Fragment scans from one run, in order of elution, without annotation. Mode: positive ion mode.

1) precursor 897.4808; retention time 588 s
107.049 69
149.056 198
163.108 381
164.119 135
173.102 71
205.126 92
206.140 86
219.100 66
219.163 161
274.839 62
297.121 71
334.173 63
362.174 65
415.161 174
416.187 87
471.257 57
563.124 62
563.220 999
564.199 151
564.241 160
565.234 136
566.249 59
619.275 753
620.228 60
620.274 378
621.306 60
675.333 230
675.381 173
676.333 92
676.376 74
677.366 66
678.336 61
711.284 119
712.311 71
731.406 63
879.492 59

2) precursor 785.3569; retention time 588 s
107.047 121
149.057 380
163.082 90
163.108 127
184.069 999
184.094 108
185.081 209
201.100 91
219.124 194
219.172 126
220.178 196
252.266 100
261.166 95
297.119 106
303.211 111
309.222 111
392.256 98
415.171 196
416.177 103
457.187 119
494.203 109
563.112 104
563.237 643
564.211 222
564.252 317
565.261 73
619.279 457
619.975 101
620.350 111
624.420 85
664.932 88
711.251 118
736.517 91
767.365 83
783.124 106
783.448 160

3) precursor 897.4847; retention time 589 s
107.050 160
149.059 162
149.886 61
163.111 220
219.172 165
249.127 96
255.097 109
267.137 67
290.178 76
293.051 63
323.107 81
353.180 70
415.178 194
457.197 82
471.241 123
563.177 174
563.240 999
564.185 156
564.237 191
565.240 122
615.542 61
619.292 704
620.261 100
620.325 133
675.375 376
676.327 56
676.381 108
677.389 92
711.235 78
711.278 72
731.369 65
731.428 68
767.298 54
791.999 62
814.530 76
823.455 61

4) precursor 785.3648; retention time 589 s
107.049 434
122.064 127
184.074 814
199.145 80
205.107 100
219.106 185
219.173 145
221.182 87
279.022 115
290.219 123
409.296 96
410.264 80
415.148 87
415.186 202
415.262 139
416.176 105
458.359 83
471.231 84
500.414 102
523.405 83
563.236 999
564.230 301
575.505 135
619.282 309
621.333 86
622.285 69
625.366 106
634.508 92
652.534 93
711.257 132
711.301 75
713.314 72
767.332 83
782.545 106
783.515 98
783.646 102

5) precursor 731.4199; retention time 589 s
107.079 113
135.081 108
147.096 125
149.063 267
149.127 196
156.991 173
159.074 123
163.118 999
171.068 109
177.090 121
177.163 170
191.097 132
201.087 111
202.171 231
235.134 140
239.103 121
253.273 111
279.141 243
282.286 132
287.153 134
297.176 134
308.289 135
368.229 108
381.211 121
391.259 224
391.308 127
488.132 108
562.392 132
563.218 430
564.210 156
569.293 330
587.508 134
589.503 116
590.561 156
679.476 134
709.505 132

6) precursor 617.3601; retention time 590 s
203.138 96
219.173 999
220.171 192
220.248 68
259.162 65
260.043 59
279.015 51
289.134 50
291.118 58
293.119 67
311.997 60
316.967 60
319.109 60
333.120 66
336.122 165
338.109 87
351.121 258
352.056 65
382.133 53
433.246 54
477.275 60
519.157 66
533.267 51
539.989 56
544.685 54
569.297 67
574.411 65
594.388 54

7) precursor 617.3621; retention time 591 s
177.097 66
219.175 999
220.179 199
233.192 96
257.070 66
311.273 90
317.078 98
329.062 67
333.113 233
333.931 57
334.108 85
336.136 201
338.104 102
346.184 74
351.124 167
366.181 57
389.256 57
445.156 57
475.162 78
477.997 79
487.477 62
505.737 57
509.291 67
523.465 57
539.979 59
540.013 85
557.994 98
558.920 60
569.289 57
589.837 75

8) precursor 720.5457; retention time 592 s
151.991 95
181.084 95
203.069 114
224.185 108
233.147 106
253.156 103
260.130 103
262.147 95
278.137 342
324.132 153
369.218 100
390.264 249
392.226 96
392.278 124
393.281 105
410.315 103
436.267 133
437.275 126
452.283 203
452.312 227
496.258 217
496.292 572
497.280 128
497.306 124
548.369 247
548.397 188
550.406 100
562.439 124
564.419 213
566.400 168
607.366 141
608.410 999
609.423 344
610.414 239
678.530 141
717.404 98

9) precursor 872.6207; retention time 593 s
171.093 69
185.888 59
228.108 42
263.020 66
271.152 58
272.158 41
288.159 116
292.182 45
298.138 37
305.099 52
306.117 41
360.153 50
362.166 77
374.201 58
377.178 42
379.165 43
391.285 52
403.172 59
436.230 72
511.271 40
532.337 47
588.367 42
599.504 57
631.020 43
699.428 42
700.466 123
701.498 49
760.509 68
810.549 61
812.566 43
812.612 66
813.604 70
813.648 103
816.577 54
870.607 91
872.628 999

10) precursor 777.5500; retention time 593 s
109.105 91
146.980 93
190.116 119
193.085 227
194.090 106
221.087 277
223.104 257
237.062 122
249.073 320
265.063 167
266.073 108
267.093 337
267.162 91
285.090 316
299.069 102
300.077 205
355.086 148
356.835 138
391.173 91
409.311 95
433.258 129
447.278 88
471.409 87
511.350 140
519.383 89
547.342 97
589.368 88
597.490 95
646.429 96
663.422 93
664.436 106
666.415 104
717.519 127
719.591 117
775.528 513
777.555 999

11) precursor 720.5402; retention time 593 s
96.092 53
117.964 45
154.973 42
174.048 44
195.142 43
201.042 44
246.999 53
260.129 50
278.138 308
324.137 84
325.165 46
362.217 57
367.144 41
372.245 67
380.755 65
385.153 48
390.256 67
392.271 57
436.273 217
437.287 42
437.387 43
451.012 40
452.294 58
453.311 77
496.284 371
497.299 113
498.292 74
543.186 58
548.401 198
551.298 47
564.428 87
577.527 46
608.416 671
609.423 154
610.426 141
720.535 999

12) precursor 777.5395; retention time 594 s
109.099 97
121.103 97
135.081 116
147.119 111
184.055 147
184.077 103
221.077 95
222.077 148
233.088 123
235.142 89
249.081 291
259.228 138
265.064 91
267.089 417
284.080 124
285.090 296
293.193 207
305.142 101
321.136 126
397.214 134
454.277 121
521.411 156
551.314 115
554.005 148
582.332 115
665.408 100
666.337 128
717.526 192
717.581 123
735.003 106
748.363 124
773.533 107
774.588 120
775.542 473
775.917 124
777.545 999

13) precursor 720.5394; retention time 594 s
109.062 132
145.093 150
184.106 155
216.140 100
234.156 110
260.134 242
278.128 142
278.157 152
324.147 243
346.274 135
362.269 129
390.272 219
392.302 130
408.283 106
436.270 258
445.297 126
454.301 152
485.248 126
496.058 110
496.292 613
497.291 160
503.391 97
548.413 170
549.447 104
576.530 125
577.538 126
599.496 196
608.424 999
609.422 500
610.403 132
625.562 99
633.077 127
686.462 96
717.448 160
717.561 129
718.442 106

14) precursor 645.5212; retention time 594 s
113.068 44
115.965 66
133.096 59
163.056 55
167.990 44
177.089 54
205.146 40
217.131 48
219.170 112
233.201 41
272.086 44
289.119 43
291.103 50
308.313 44
338.129 57
338.195 40
349.283 56
364.354 50
373.274 45
385.294 50
389.281 92
389.319 72
415.307 55
419.349 79
443.301 37
474.354 36
479.227 41
494.372 39
531.485 41
561.422 40
563.451 35
570.083 49
628.476 51
641.905 71
642.522 79
645.512 999

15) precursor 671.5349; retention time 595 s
105.055 52
105.071 56
107.048 38
138.131 39
147.078 38
149.066 46
149.131 56
241.097 83
259.136 58
269.166 42
322.100 34
327.078 70
352.120 39
373.785 39
389.279 215
415.272 41
439.154 37
466.215 39
479.219 58
536.321 38
541.291 33
543.260 39
543.521 42
565.317 40
575.460 38
577.498 53
587.559 30
587.975 35
631.457 31
651.562 35
654.491 38
664.407 37
669.300 85
669.411 72
669.529 48
671.528 999

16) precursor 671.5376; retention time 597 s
103.055 92
137.079 109
149.058 77
161.128 70
167.068 78
185.122 64
221.012 65
221.049 83
222.116 85
240.050 103
245.157 98
251.135 86
262.220 72
279.195 87
295.127 85
331.260 65
335.235 149
340.106 64
341.017 66
389.286 120
393.935 67
394.356 72
417.255 70
442.707 64
451.195 79
453.174 67
501.134 67
504.387 145
534.344 96
557.284 140
567.344 93
575.496 112
591.351 79
669.239 67
669.401 150
671.531 999

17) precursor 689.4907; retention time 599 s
149.066 27
153.042 40
173.030 38
194.068 29
195.029 39
209.119 39
217.109 41
246.177 46
253.094 40
266.276 36
316.182 29
336.294 30
379.287 29
404.239 30
409.186 34
413.329 39
438.159 31
465.162 44
465.221 51
465.255 156
465.348 36
469.695 31
523.324 28
568.313 28
577.286 33
577.369 304
578.355 142
579.370 64
620.250 29
629.543 39
633.107 28
633.419 28
634.444 47
667.647 38
669.262 34
689.481 999

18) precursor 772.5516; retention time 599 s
105.071 152
106.077 124
153.048 134
163.154 126
166.093 126
179.112 126
194.131 257
207.141 127
225.153 158
247.014 136
251.142 129
272.165 188
322.223 139
335.189 255
335.227 448
349.225 124
374.257 138
378.253 169
391.289 999
392.256 239
408.359 148
426.265 153
480.320 193
515.417 171
519.318 215
519.363 358
555.429 141
555.465 138
575.540 160
634.441 165
646.995 126
647.607 177
661.444 127
726.642 129
769.599 146
770.960 219

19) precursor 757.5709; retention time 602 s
161.093 45
164.012 66
164.142 67
184.053 53
184.082 69
184.102 60
192.064 54
197.051 43
197.081 50
202.123 55
235.104 46
237.119 42
245.241 45
248.125 46
274.092 44
310.062 48
383.318 42
431.254 84
432.250 64
433.213 43
455.193 45
500.409 43
515.309 65
515.379 91
534.328 52
543.387 65
575.510 57
614.419 44
616.541 44
645.420 74
645.463 103
675.518 43
689.428 66
698.574 54
738.553 45
757.582 999

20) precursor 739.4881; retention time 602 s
127.109 43
135.115 48
164.015 52
172.120 46
199.924 48
231.200 61
262.113 54
391.272 88
392.260 201
392.330 50
409.248 69
409.272 71
428.304 55
465.356 48
495.397 44
522.383 71
524.430 53
531.727 46
569.382 67
575.409 44
575.492 72
577.499 73
599.509 87
600.504 111
605.447 43
653.577 50
671.543 43
683.407 61
690.472 57
696.435 43
715.280 48
735.557 51
735.593 120
736.466 48
737.479 96
739.491 999

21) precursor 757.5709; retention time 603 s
95.086 44
107.091 62
159.115 57
163.147 44
176.147 54
184.071 114
184.994 49
187.143 44
191.131 54
193.078 48
197.071 76
204.085 43
211.086 55
215.108 53
227.181 48
237.093 55
239.223 48
321.126 44
327.095 65
431.247 94
432.239 112
436.935 53
458.967 44
498.986 43
515.370 179
516.357 74
613.699 43
645.444 116
646.474 57
660.452 45
692.506 47
738.532 75
738.565 60
739.542 73
753.087 54
757.572 999

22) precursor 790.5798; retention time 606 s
105.040 83
117.954 56
184.058 125
213.068 61
237.179 59
286.243 74
305.157 62
333.143 55
337.055 78
426.132 62
436.276 64
457.185 62
484.224 58
548.332 83
548.364 125
549.324 75
575.397 67
575.504 77
648.427 55
675.433 60
677.330 66
678.379 55
678.454 160
678.504 67
679.427 80
723.665 57
726.607 56
731.539 82
769.407 58
771.341 64
786.103 73
786.588 96
786.839 61
787.574 176
788.582 103
790.581 999

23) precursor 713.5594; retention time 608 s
126.097 140
157.113 126
189.069 114
195.054 117
199.154 102
212.066 76
245.076 117
295.125 115
302.100 234
315.291 157
324.287 153
371.109 86
372.999 141
378.327 183
389.180 98
397.332 93
407.250 76
433.303 999
434.260 122
434.328 251
436.939 86
463.191 127
464.998 98
490.173 65
496.265 121
547.299 72
547.343 165
575.521 150
576.499 95
609.423 72
625.197 114
648.397 95
669.310 100
710.549 124
711.573 114
713.564 220

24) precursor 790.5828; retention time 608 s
147.116 70
149.127 97
154.999 98
189.002 99
213.024 80
233.083 84
253.063 71
257.041 105
273.089 79
358.136 100
374.971 75
457.063 75
505.276 73
534.848 71
560.402 107
569.285 70
576.494 71
590.569 81
603.555 99
604.677 97
617.399 77
618.522 74
627.490 90
641.401 77
673.443 81
678.431 121
681.486 77
702.604 80
705.400 80
730.513 74
749.411 71
786.547 150
786.619 95
787.102 74
787.570 168
790.587 999

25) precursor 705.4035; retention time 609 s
117.970 36
159.116 36
184.079 39
185.144 41
205.162 49
213.157 56
215.042 40
215.183 45
227.031 40
228.110 45
230.042 37
254.984 50
279.215 41
287.145 36
300.131 41
304.143 43
323.166 39
325.217 40
355.064 39
365.165 37
378.311 41
389.208 41
422.260 35
435.252 41
447.088 36
501.263 36
552.343 38
561.362 43
627.564 49
639.983 37
645.405 44
659.302 36
702.644 37
703.485 53
703.527 56
705.409 999

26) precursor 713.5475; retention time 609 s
137.135 99
149.059 126
151.065 139
170.041 117
179.183 94
206.202 98
213.034 112
221.092 83
240.965 89
242.099 127
245.192 73
265.225 83
297.162 83
303.243 109
322.988 92
339.235 112
350.244 100
378.368 94
431.262 97
431.330 132
433.225 138
433.251 154
433.310 999
434.305 357
439.197 111
468.982 117
497.344 83
519.326 89
575.391 80
575.510 72
595.247 116
687.961 82
695.529 101
695.568 87
710.505 122
710.605 94

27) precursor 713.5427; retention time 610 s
142.976 139
167.069 98
175.117 66
185.111 114
213.176 88
215.047 92
239.079 90
254.213 120
263.219 71
342.327 75
347.108 79
361.026 79
366.276 68
369.246 93
373.112 79
377.324 75
390.961 98
394.279 83
415.253 89
423.211 121
433.304 999
434.261 79
434.320 280
471.179 88
500.205 89
560.625 114
606.474 82
625.259 88
648.444 79
669.507 87
695.510 79
695.542 75
700.844 103
711.212 67
711.384 67
713.536 407

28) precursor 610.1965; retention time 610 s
147.066 219
149.043 610
167.050 197
168.053 135
221.087 796
222.071 116
239.094 460
240.097 181
267.002 228
267.012 269
267.991 112
268.970 212
268.994 148
281.007 110
281.064 478
282.043 279
284.993 437
285.009 469
286.010 125
287.004 151
287.039 110
299.060 579
300.055 125
301.070 222
326.977 269
344.949 199
355.073 999
356.075 248
357.063 219
400.978 240
401.984 121
415.036 253
416.054 161
496.959 116
541.425 200
578.139 113

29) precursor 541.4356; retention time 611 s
167.991 178
195.058 133
261.121 276
265.238 85
301.199 113
372.947 90
401.249 137
401.289 360
402.272 90
402.291 94
404.283 113
405.049 77
431.053 148
457.944 81
477.421 105
508.109 90
532.186 131
539.316 79
539.405 100
539.640 49
541.429 999

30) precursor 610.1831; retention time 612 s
147.063 209
149.048 302
150.050 95
167.062 263
207.031 127
221.086 535
222.086 168
225.039 126
226.034 72
227.055 86
239.095 511
240.099 97
266.999 335
268.006 133
281.054 351
282.053 100
285.012 768
286.008 140
287.017 81
299.058 325
300.065 163
301.069 64
326.976 60
344.975 149
355.070 999
356.070 352
357.067 369
400.989 242
401.984 235
415.054 88
417.042 88
418.029 63
418.987 76
422.001 91
423.143 65
444.049 69

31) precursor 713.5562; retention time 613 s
138.132 46
149.135 50
152.151 41
192.155 36
205.019 46
223.003 38
324.194 41
341.008 53
349.200 33
358.257 34
411.077 37
433.308 999
433.384 89
433.435 38
434.305 166
434.328 175
435.294 34
435.344 38
436.992 34
474.336 35
516.399 47
547.347 41
552.875 38
608.556 35
626.417 36
647.182 41
655.602 40
696.506 33

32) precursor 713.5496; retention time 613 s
107.971 101
115.954 125
136.078 74
149.116 71
152.115 120
160.094 100
167.187 86
169.113 97
187.119 79
190.953 85
195.146 72
201.989 69
235.056 69
238.964 71
242.187 72
263.213 74
311.166 95
377.283 73
379.692 70
396.335 95
431.263 79
433.226 104
433.317 999
434.291 197
434.324 409
434.376 75
503.316 71
515.437 67
568.380 91
569.174 71
643.296 74
657.443 72
682.540 71
695.544 79
711.404 177
711.620 77

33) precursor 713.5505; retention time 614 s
148.014 95
161.991 98
182.146 92
217.134 54
233.215 98
281.318 89
301.167 68
378.296 71
378.334 94
378.359 110
394.328 60
431.315 70
433.309 999
434.275 394
434.316 400
435.311 105
436.970 55
446.128 107
453.101 85
474.326 66
476.261 80
484.267 94
484.457 58
503.099 57
543.319 64
565.334 69
580.470 64
643.368 59
668.500 67
695.420 68
697.433 62
709.721 87
710.465 58
711.174 82
711.295 55
713.545 636

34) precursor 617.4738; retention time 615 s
115.082 580
117.953 500
141.062 659
178.160 333
222.981 353
226.219 679
285.017 226
318.025 246
319.085 307
358.076 400
365.325 526
395.024 266
422.147 466
431.947 420
457.967 400
472.276 233
476.004 300
477.986 559
500.504 320
503.238 426
505.365 260
506.312 286
506.347 280
512.266 326
517.283 606
537.980 480
540.008 839
550.994 972
561.300 346
575.375 453
579.467 326
610.356 300
614.552 420
615.366 406
615.576 999
615.626 639

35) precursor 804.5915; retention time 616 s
131.034 774
134.055 352
146.985 844
223.059 577
257.028 640
289.247 380
303.216 506
308.828 704
315.895 366
351.122 598
361.212 500
430.999 654
459.132 387
461.991 345
535.385 457
536.250 394
567.209 500
599.496 514
599.526 373
604.441 443
621.497 971
622.417 352
636.727 394
641.436 331
664.362 457
692.408 563
692.471 999
713.322 380
717.391 429
718.975 415
724.544 401
737.414 380
740.433 394
749.311 612
801.446 380
802.634 436

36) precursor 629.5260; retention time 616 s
98.102 175
147.120 224
159.984 248
225.013 237
241.194 288
252.070 197
270.216 259
281.054 221
284.166 240
314.980 191
325.078 202
325.261 234
327.238 213
373.258 999
373.292 709
374.272 143
376.129 86
417.306 186
450.248 162
450.292 86
456.819 180
461.105 164
476.185 108
491.410 172
513.433 145
539.017 178
546.543 105
547.975 94
589.402 140
589.421 162
589.451 135
589.485 121
590.416 178
624.820 264
626.465 189
627.464 164

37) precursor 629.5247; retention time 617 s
115.090 221
158.994 257
189.011 251
228.050 392
232.096 181
246.989 195
262.937 267
264.040 241
270.152 336
310.124 204
342.991 175
343.084 221
371.222 191
373.236 195
373.295 999
374.284 462
374.316 165
428.267 231
443.004 228
449.288 442
451.142 198
482.386 211
501.809 244
527.375 373
533.472 254
548.006 201
561.289 181
561.319 162
562.966 208
563.478 198
565.972 247
572.500 284
589.386 356
589.459 307
590.426 257
626.481 181

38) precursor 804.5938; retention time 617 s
124.083 134
133.980 119
146.978 125
213.154 74
311.248 176
343.873 105
362.196 108
398.194 153
422.181 107
452.276 107
467.288 76
502.161 151
526.062 83
528.136 178
536.382 94
583.235 97
589.423 111
592.277 107
599.479 76
604.460 79
623.466 74
679.945 88
692.481 90
717.437 148
737.448 199
742.304 80
743.528 105
743.582 122
745.556 85
746.517 74
748.476 110
759.415 116
802.411 74
802.484 103
803.006 77
804.590 999

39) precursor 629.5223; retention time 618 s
112.979 73
115.972 141
123.115 92
189.017 109
217.209 96
231.075 68
233.053 110
254.974 80
265.097 66
270.003 125
273.104 97
295.256 83
340.022 63
352.311 94
355.666 57
373.280 992
374.237 58
374.280 269
375.294 71
430.263 76
436.939 66
449.307 81
517.369 64
518.006 63
530.417 65
548.290 61
558.252 59
563.279 89
566.048 84
585.532 71
589.034 80
589.395 223
589.458 73
589.518 122
626.323 74
629.529 999

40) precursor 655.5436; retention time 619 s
117.962 101
134.106 75
138.095 93
159.984 68
175.023 79
195.015 44
222.981 71
232.088 100
236.235 83
237.206 68
246.077 89
249.134 72
284.186 56
284.910 69
373.225 62
373.289 516
373.326 137
374.262 145
374.306 70
409.219 48
415.947 96
427.998 35
449.859 59
456.272 55
475.116 60
476.392 104
506.495 41
526.386 60
634.464 55
651.396 47
652.451 119
653.362 73
653.431 53
653.477 46
653.593 63
655.545 999

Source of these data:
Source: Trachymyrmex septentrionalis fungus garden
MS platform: maXis
Study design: Fungus garden extracts from Trachymyrmex septentrionalis ant colonies were profiled by LC-MS/MS to test an ion identity networking workflow. The design is observational across colonies, with methanol blanks and a standard mix.
Material: fungus garden
Extract: dichloromethane-methanol 2:1
Method: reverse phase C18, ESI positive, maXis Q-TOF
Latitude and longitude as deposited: 33.08 N, 81.77 W
Data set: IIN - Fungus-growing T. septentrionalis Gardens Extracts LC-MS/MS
